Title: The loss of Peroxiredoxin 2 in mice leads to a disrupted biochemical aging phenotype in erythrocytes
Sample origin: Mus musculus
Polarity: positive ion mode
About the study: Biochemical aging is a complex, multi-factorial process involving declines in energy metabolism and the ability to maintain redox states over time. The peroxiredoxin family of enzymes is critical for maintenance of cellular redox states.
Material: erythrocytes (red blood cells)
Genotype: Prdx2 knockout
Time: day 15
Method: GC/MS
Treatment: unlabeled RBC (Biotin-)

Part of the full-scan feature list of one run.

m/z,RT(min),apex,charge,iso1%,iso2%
294.3,6.20,9.6e5,-,-,-
103.0,6.20,9.5e5,-,-,-
151.1,6.20,8.7e5,1,15,25
190.1,6.20,7.4e5,-,-,-
105.0,6.20,7.4e5,-,-,-
179.0,6.20,7.2e5,-,-,-
58.1,6.20,6.1e5,-,-,-
177.1,6.20,6.0e5,-,-,-
165.0,6.20,5.7e5,-,-,-
146.0,6.20,5.6e5,-,-,-
118.1,6.20,5.1e5,-,-,-
167.0,6.20,4.9e5,1,11,-
70.0,6.20,4.9e5,-,-,-
57.0,6.20,4.6e5,-,-,-
183.0,6.20,4.6e5,1,21,18
281.2,6.20,4.6e5,-,-,-
65.1,6.20,4.5e5,-,-,-
120.1,6.20,4.2e5,-,-,-
267.1,6.20,4.1e5,-,-,-
163.0,6.20,4.0e5,-,-,-
291.3,6.20,3.7e5,-,-,-
253.1,6.20,3.6e5,-,-,-
122.9,6.20,3.4e5,-,-,-
180.1,6.20,3.2e5,-,-,-
133.1,6.20,9.3e6,1,16,28
59.1,6.20,1.8e6,1,10,23
295.7,6.20,1.8e6,-,-,-
71.1,6.20,1.1e6,-,-,-
132.1,6.20,1.1e6,-,-,-
210.1,6.20,9.6e5,-,-,-
117.0,6.20,9.2e5,-,-,-
221.2,6.20,9.2e5,-,-,-
282.2,6.20,7.5e5,-,-,-
116.1,6.20,3.9e5,-,-,-
223.8,6.20,3.8e5,-,-,-
89.0,6.20,3.8e5,-,-,-
55.1,6.20,3.5e5,-,-,-
87.2,6.20,3.4e5,-,-,-
204.1,6.20,3.3e5,-,-,-
127.1,6.23,7.7e5,-,-,-
69.0,6.23,3.4e5,-,-,-
170.2,6.24,4.9e5,1,17,9
73.1,6.42,2.1e6,1,9,-
142.1,6.44,2.1e6,1,14,5
141.2,6.44,3.1e5,-,-,-
98.2,6.45,3.8e5,-,-,-
112.2,6.46,1.4e6,1,12,2
224.1,6.46,6.8e5,1,13,-
69.1,6.46,3.2e5,-,-,-
56.1,6.46,6.6e5,-,-,-
98.1,6.46,5.7e5,1,12,-
341.1,6.47,4.1e5,-,-,-
174.1,6.50,1.1e6,1,20,10
282.2,6.54,7.1e5,1,22,-
267.2,6.54,3.9e5,1,20,5
213.2,6.54,3.7e5,1,12,6
73.0,6.54,1.5e6,1,10,-
147.1,6.55,7.0e5,-,-,-
73.0,6.76,3.8e6,1,8,-
208.1,6.76,5.3e5,-,-,-
72.2,6.76,5.1e5,-,-,-
207.1,6.78,2.5e6,-,-,-
295.1,6.78,4.6e5,1,31,22
209.1,6.78,3.7e5,1,26,-
299.2,6.78,3.8e5,1,29,-
278.2,6.91,4.0e5,-,-,-
217.1,6.91,3.8e5,-,-,-
203.0,6.91,3.2e5,-,-,-
73.0,6.91,5.3e6,1,9,16
204.2,6.91,4.8e6,1,21,9
218.1,6.91,3.3e6,1,16,9
147.1,6.91,1.3e6,1,17,12
100.1,6.91,7.4e5,-,-,-
188.2,6.91,6.7e5,-,-,-
203.4,6.91,5.9e5,-,-,-
116.1,6.91,3.5e5,-,-,-
72.2,6.92,4.2e5,-,-,-
241.1,6.92,3.3e6,1,21,8
256.1,6.92,7.9e5,1,22,11
255.1,6.92,4.0e5,-,-,-
72.1,7.04,4.0e5,-,-,-
112.1,7.10,8.8e5,1,11,-
96.1,7.10,3.8e5,-,-,-
73.1,7.11,1.4e6,1,11,-
218.2,7.11,6.7e5,-,-,-
219.2,7.11,4.2e5,-,-,-
117.1,7.11,3.4e5,1,17,12
86.2,7.12,3.2e5,1,12,-
126.1,7.42,1.5e6,1,7,2
72.1,7.75,4.0e5,-,-,-
281.1,7.76,3.8e5,-,-,-
147.1,7.81,1.6e6,1,14,13
151.1,7.82,3.9e5,1,7,-
92.1,7.84,3.4e6,1,7,1
91.1,7.84,3.4e6,-,-,-
190.2,7.84,8.9e5,1,18,7
57.1,7.84,5.0e5,-,-,-
105.1,7.84,3.2e5,1,16,-
73.0,7.84,2.7e6,1,10,9
281.1,7.84,1.2e6,1,29,20
